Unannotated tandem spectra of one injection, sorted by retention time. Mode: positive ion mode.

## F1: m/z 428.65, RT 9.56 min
333.50:999 393.58:987 315.47:891 379.55:876 361.52:820 411.61:655 301.44:570 379.51:562 351.49:497 411.57:481 319.43:422 283.41:420 273.42:411 351.53:409 319.47:407 365.56:397 428.76:260

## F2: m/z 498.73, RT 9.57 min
433.62:999 451.64:994 465.67:854 464.74:657 451.61:603 173.54:585 405.59:534 483.70:513 391.56:479 465.64:459 373.53:441 359.50:425 373.50:394 419.58:391 483.67:388 345.51:386 452.65:385 401.56:384 465.75:380 433.58:363 355.51:361 447.68:284 437.65:270 466.68:261 465.71:242 484.67:235 433.65:232

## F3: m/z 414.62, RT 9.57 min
365.52:999 379.55:639 347.49:630 319.47:524 287.41:476 397.58:464 305.44:387 337.50:356 259.39:341 245.36:303 414.69:296 315.44:292 333.46:284 301.44:265 173.54:264 277.42:259 365.48:257

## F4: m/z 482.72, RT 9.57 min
89.13:999 433.61:783 93.16:771 289.50:746 447.64:739 141.21:643 465.67:600 147.26:549 119.20:543 95.18:521 133.23:502 415.59:472 387.56:449 447.68:441 433.58:434 81.15:434 107.19:421 275.47:407 433.65:299 465.71:277 464.74:256 482.80:237

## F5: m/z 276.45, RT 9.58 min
168.28:999 196.30:483 228.36:470 167.27:360 214.33:345 150.25:181 140.25:112 122.23:105 195.30:104 178.27:86 149.24:83 213.32:66 227.35:64 121.22:63 182.31:61 107.19:57

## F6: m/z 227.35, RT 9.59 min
167.27:999 139.25:306 121.22:221 149.24:186 195.29:136 55.07:118 213.32:105 93.16:105 111.15:98 97.16:89 83.13:83 107.19:82 131.22:72 177.27:62 95.18:59 79.13:58 67.12:35 85.11:32

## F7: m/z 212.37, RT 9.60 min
212.37:999 166.32:924 149.28:692 69.14:556 83.17:549 55.11:406 81.15:394 93.16:388 194.35:302 107.19:280 167.31:280 67.12:243 184.35:237 57.13:214 121.22:189 79.13:171 55.07:95 89.04:88 85.04:26

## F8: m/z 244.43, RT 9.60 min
212.37:999 149.28:297 166.32:200 167.31:150 244.51:134 83.17:133 69.14:116 81.15:95 93.16:92 107.19:78 57.13:65 184.35:65 67.12:57 159.27:55 55.11:55 95.18:54

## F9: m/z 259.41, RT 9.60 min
167.27:999 195.29:322 149.24:226 213.32:196 139.25:181 121.22:166 107.19:106 131.22:90 177.27:76 111.15:62 227.35:57 181.30:55 93.16:54 95.18:48 55.07:45 97.16:44 133.23:31 85.11:17 115.15:13

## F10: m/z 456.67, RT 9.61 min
407.57:999 439.63:811 421.60:794 389.55:595 421.64:502 347.49:459 329.46:439 361.52:439 379.55:403 375.52:386 407.61:304 343.49:290 393.58:287 389.58:271 287.41:267 365.52:265 439.67:256

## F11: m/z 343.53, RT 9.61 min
243.34:999 143.15:543 99.08:542 83.17:312 343.53:301 125.12:223 199.27:221 101.20:219 343.62:85 187.22:84 89.15:70 244.34:70 173.54:65 169.19:44 299.46:41 267.39:37 142.26:32 145.27:29 163.24:28 140.15:28 309.48:28 343.49:26

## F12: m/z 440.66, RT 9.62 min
391.56:999 423.62:821 405.59:768 373.53:645 345.51:568 366.52:507 331.48:425 440.63:413 313.45:382 363.54:357 423.58:341 440.66:317 285.43:313 327.48:311 359.50:303 391.53:283 324.46:272 423.66:206

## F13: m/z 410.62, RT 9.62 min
181.30:999 393.58:901 361.52:798 375.55:678 315.47:573 333.50:533 343.49:480 301.44:428 347.53:428 319.47:387 361.49:373 329.50:370 273.38:359 393.54:351 410.59:330 347.49:322

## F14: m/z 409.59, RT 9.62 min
409.59:999 393.58:890 375.55:867 361.52:655 315.47:547 377.53:519 299.42:480 331.48:458 393.54:402 257.37:390 271.40:383 359.50:376 173.54:372 317.45:365 361.49:363 333.50:360

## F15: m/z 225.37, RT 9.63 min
225.42:999 225.37:661 151.26:438 57.09:416 147.26:370 165.29:324 193.31:313 100.21:307 118.10:289 207.34:250 93.16:230 81.15:219 95.18:212 184.35:210 119.20:210 85.04:184 105.17:180 133.23:175 162.13:170 55.07:104 162.17:92 144.14:80 117.09:77 144.10:68 115.15:67

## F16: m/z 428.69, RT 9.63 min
181.30:999 361.56:303 379.59:293 329.50:252 379.55:244 347.53:239 163.27:238 361.52:232 333.50:222 393.58:221 411.61:185 143.21:172 301.48:167 301.44:158 195.29:156 315.47:156

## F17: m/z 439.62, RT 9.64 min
365.51:999 323.46:597 439.62:581 397.57:440 421.59:210 361.51:200 407.57:181 366.52:174 405.59:151 391.56:135 423.62:132 337.49:119 373.53:102 311.45:101 324.46:92 398.57:91

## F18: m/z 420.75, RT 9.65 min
288.58:999 420.75:870 270.55:151 388.64:150 289.58:140 262.51:87 403.57:81 389.55:74 403.61:74 343.49:71 173.54:60 371.52:60 329.46:53 73.10:50 361.52:48 311.44:48 385.58:47 283.41:41 134.16:39 420.69:36 115.15:31 420.66:28

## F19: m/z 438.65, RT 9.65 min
365.51:999 323.46:541 397.57:444 421.60:301 389.54:245 361.52:188 407.57:171 343.49:169 403.57:168 421.64:152 337.49:137 403.61:137 371.52:128 375.55:123 329.46:111 438.65:96 438.69:51

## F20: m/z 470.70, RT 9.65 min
421.60:999 435.63:873 403.57:836 453.66:673 421.57:579 343.49:491 435.67:460 361.52:458 389.54:416 393.58:395 371.52:373 357.52:365 453.63:352 375.55:348 417.60:328 385.55:303 379.55:301 454.67:289 403.61:288

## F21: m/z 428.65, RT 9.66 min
181.30:999 379.55:859 393.58:807 361.52:681 379.59:658 333.50:611 347.53:605 379.51:588 329.50:583 361.56:576 411.61:524 301.44:520 319.47:433 347.49:416 411.57:410 301.48:406

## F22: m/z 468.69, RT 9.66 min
419.59:999 451.64:795 433.65:714 433.62:708 451.68:510 373.53:472 391.56:436 401.56:435 419.62:421 359.50:390 401.59:371 341.48:354 387.53:341 173.54:340 437.61:308 415.62:298 313.45:296 405.59:295 468.69:234 468.72:181 468.66:168

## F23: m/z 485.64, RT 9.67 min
485.64:999 437.61:710 485.70:607 419.59:392 451.64:387 469.67:343 437.58:331 359.50:259 173.55:258 391.56:257 409.55:228 95.18:223 387.53:215 291.52:210 121.22:207 405.55:203 409.59:192 436.60:186 450.67:175 485.73:144 468.66:135 451.68:129

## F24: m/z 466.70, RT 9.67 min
449.66:999 431.63:921 417.60:916 371.55:721 449.63:688 399.58:592 417.57:574 389.58:473 357.52:442 389.55:403 403.57:396 375.52:379 466.71:378 435.63:375 339.50:349 466.67:347 413.61:323 385.55:321 371.52:320 431.67:314 450.67:289 449.70:287 466.74:257 466.83:196

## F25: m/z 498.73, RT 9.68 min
451.64:999 433.62:817 465.67:782 173.54:756 451.61:697 419.59:586 373.53:473 401.56:409 387.56:377 405.59:357 433.58:357 341.48:332 452.65:332 466.68:327 355.51:321 331.48:316 359.50:316 433.65:313 391.53:313 483.70:299 465.71:268 484.67:222 484.71:209

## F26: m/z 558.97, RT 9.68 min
117.21:999 175.31:630 541.93:354 233.41:283 542.94:198 558.98:171 115.19:108 291.50:100 523.74:93 509.71:82 491.68:79 558.93:78 558.79:74 349.60:64 118.21:63 463.66:59 477.65:58 524.74:58 459.66:50 523.78:47 473.65:46 413.57:46 309.53:46 99.18:45 176.31:44 181.27:44 81.15:42 558.83:42

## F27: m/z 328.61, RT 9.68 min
186.33:999 142.30:784 154.28:302 328.61:100 187.34:64 109.21:64 173.54:56 69.14:51 143.30:41 83.17:32 153.24:29 95.18:29 279.40:29 137.23:28 251.38:28 119.20:24

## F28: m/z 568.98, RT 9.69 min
568.98:999 550.96:214 551.96:126 532.93:75 170.29:60 173.54:56 533.93:48 533.77:47 326.56:42 444.79:34 462.81:34 308.53:33 533.73:32 519.74:31 501.71:28 95.18:23 551.79:22 480.84:21 551.76:20 473.65:20 298.53:20 519.70:20 93.16:18 487.68:17 487.64:17 483.68:17 147.26:17 491.71:17

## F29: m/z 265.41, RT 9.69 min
187.30:999 121.18:748 265.41:739 205.33:573 163.27:468 233.35:451 159.27:270 145.24:243 237.38:240 93.16:215 177.30:197 69.14:195 247.38:194 105.17:184 131.22:184 191.30:183

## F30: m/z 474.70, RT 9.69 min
425.60:999 407.57:616 457.67:595 439.63:555 393.54:515 347.49:463 375.52:446 474.69:395 433.61:367 379.55:361 315.43:352 365.52:352 333.46:337 474.72:316 301.44:298 443.61:296 439.67:294 426.61:289 361.52:273 361.48:271 115.15:225

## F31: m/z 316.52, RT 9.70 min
267.42:999 249.40:629 231.37:468 221.37:459 203.34:288 137.20:220 299.48:147 149.28:125 161.29:107 81.15:106 185.32:102 285.45:98 109.17:92 268.43:83 139.21:83 213.34:79

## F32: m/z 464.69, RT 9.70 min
447.64:999 429.62:771 415.59:728 288.58:670 429.65:576 387.56:542 369.54:541 464.69:478 464.82:461 447.68:450 433.62:413 401.59:412 355.51:400 464.65:384 397.56:347 373.53:295 464.73:284 337.48:280 313.45:265 341.51:262 369.57:260 415.62:258

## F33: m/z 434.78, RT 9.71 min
288.58:999 434.78:617 289.58:128 75.12:118 270.55:53 417.61:33 85.11:28 385.55:25 357.52:24 403.58:23 399.58:21 434.62:20 73.10:18 173.55:18 297.44:17 375.55:16 343.49:15 417.64:14 339.50:14 434.65:12

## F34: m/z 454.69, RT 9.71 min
405.59:999 419.62:999 437.65:836 405.56:707 387.56:643 359.54:558 437.61:557 419.59:489 345.51:418 377.53:399 345.48:389 373.53:375 327.48:370 377.57:342 359.50:319 454.69:312 173.54:312

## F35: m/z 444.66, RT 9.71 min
395.56:999 409.59:631 377.53:606 363.50:427 335.48:387 395.53:340 349.51:327 317.45:324 427.62:316 303.42:311 444.75:267 367.54:264 275.40:263 359.51:260 345.48:259 403.57:252 353.51:251

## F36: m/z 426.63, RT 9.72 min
377.53:999 409.59:818 391.56:615 359.50:537 331.48:495 317.45:480 349.51:394 345.48:381 145.23:362 299.42:354 391.60:353 271.40:326 363.54:323 395.56:291 303.46:284 313.45:282 426.72:175

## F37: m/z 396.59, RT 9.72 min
349.51:999 363.54:856 331.48:795 381.57:788 303.46:677 349.47:657 321.45:639 289.43:514 321.49:514 173.54:471 243.38:450 303.42:438 229.35:420 261.41:407 335.52:380 289.39:365

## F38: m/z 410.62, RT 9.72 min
363.50:999 395.56:764 335.48:658 377.53:634 377.57:621 363.54:548 317.45:489 303.42:477 345.51:460 395.60:437 317.49:434 345.48:381 349.51:348 257.37:344 321.45:341 335.52:328

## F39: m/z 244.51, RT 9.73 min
244.51:999 194.32:267 62.12:229 57.13:225 148.27:154 71.16:140 166.30:91 85.19:66 176.29:61 147.26:54 230.37:50 226.38:47 173.54:43 193.31:30 165.29:30 212.35:29

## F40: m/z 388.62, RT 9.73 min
289.43:999 321.49:417 247.38:315 339.48:254 279.40:167 307.46:158 290.43:158 311.46:156 307.42:148 293.43:142 219.32:142 261.37:141 261.41:141 321.45:139 353.51:137 388.56:136

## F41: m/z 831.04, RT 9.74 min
113.14:999 243.29:410 103.14:304 173.54:131 244.29:99 114.14:74 359.42:68 391.47:48 831.15:46 163.22:45 345.51:40 201.24:39 521.63:37 95.14:35 386.26:31 441.66:30 423.53:29 250.52:29 189.28:28 183.22:26 131.16:26 236.44:25 228.77:25 161.29:19 123.20:19 105.77:19 106.96:18 115.79:18

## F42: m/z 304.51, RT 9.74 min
255.41:999 173.30:785 237.38:731 223.39:626 191.33:569 209.36:404 269.44:380 167.31:347 95.18:274 219.36:274 81.15:201 107.19:196 149.28:189 201.33:160 304.59:157 175.32:154

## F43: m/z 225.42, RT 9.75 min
225.42:999 100.21:342 147.26:226 225.37:188 193.31:134 61.10:131 83.17:122 143.26:121 197.35:111 55.11:73 105.17:69 57.09:67 165.29:64 175.29:62 119.20:59 161.29:55 85.04:8

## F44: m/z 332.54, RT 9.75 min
265.41:999 223.35:321 233.35:291 251.38:287 191.30:241 205.33:127 297.46:116 266.41:116 167.24:89 332.65:74 283.43:72 209.32:67 135.18:59 149.24:52 95.14:46 111.15:46 215.32:37 115.15:14

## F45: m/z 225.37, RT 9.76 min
225.42:999 100.21:315 147.26:212 225.37:197 193.31:150 143.26:126 197.35:122 83.17:117 61.10:115 57.09:74 55.11:68 105.17:67 165.29:66 119.20:56 175.29:56 81.15:54 55.07:9

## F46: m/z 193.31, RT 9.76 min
147.26:999 193.31:431 119.20:309 105.17:295 175.29:192 91.14:190 149.24:141 165.29:125 131.22:102 81.15:83 133.23:69 67.12:61 93.16:58 123.20:52 79.13:51 55.11:42 55.07:14 108.07:10

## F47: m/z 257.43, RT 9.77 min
225.37:999 197.35:839 161.29:229 57.09:194 125.22:154 121.22:137 107.19:123 95.18:122 179.32:104 147.26:100 81.15:81 119.20:78 105.17:69 193.31:68 93.16:63 67.12:63

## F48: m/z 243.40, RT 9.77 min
193.31:999 147.26:769 165.29:413 175.29:223 229.37:198 225.37:193 211.34:142 105.17:125 119.20:123 81.15:83 123.24:71 149.24:68 91.14:65 133.23:62 121.22:55 197.35:47

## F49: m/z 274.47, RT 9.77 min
225.37:999 197.35:445 274.55:157 161.29:94 57.09:71 125.22:69 179.32:55 107.19:47 121.22:43 95.18:32 207.34:29 81.15:29 226.38:27 105.17:26 93.16:23 189.32:22

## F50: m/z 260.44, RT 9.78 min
193.31:999 147.26:482 229.37:369 165.29:334 225.37:294 243.40:219 211.34:178 175.29:167 197.35:75 119.20:67 105.17:51 123.24:47 260.50:44 81.15:42 133.23:36 149.24:30 173.12:21

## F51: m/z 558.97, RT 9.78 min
117.21:999 175.31:501 233.41:352 558.97:318 541.93:310 173.54:247 542.94:219 115.19:136 291.50:128 558.93:93 118.21:87 449.63:58 181.26:57 131.20:55 509.71:55 234.41:54 176.31:49 491.68:49 99.18:49 367.63:46 158.27:45 477.65:44 510.71:36 467.65:34 305.17:34 195.22:29 111.94:28 166.99:28

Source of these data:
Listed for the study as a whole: Synechococcus, environmental samples
MS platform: Orbitrap ID-X
Study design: Interlaboratory comparison of LC-MS analysis of marine dissolved organic matter and algal extracts. Samples include algal extracts (A), a mixture (M), and dilutions/mixtures thereof, with blanks and QC mixes measured in triplicate in positive mode.
Preparation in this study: Solid-phase extraction (PPL) of marine DOM and algal extracts; LC-MS/MS on Orbitrap ID-X, positive mode, data-dependent MS2.
This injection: method: Orbitrap ID-X, positive mode, MS2; extract: PPL solid-phase extraction
Dataset: DOM Interlab-LCMS 2021 - lab13
MassIVE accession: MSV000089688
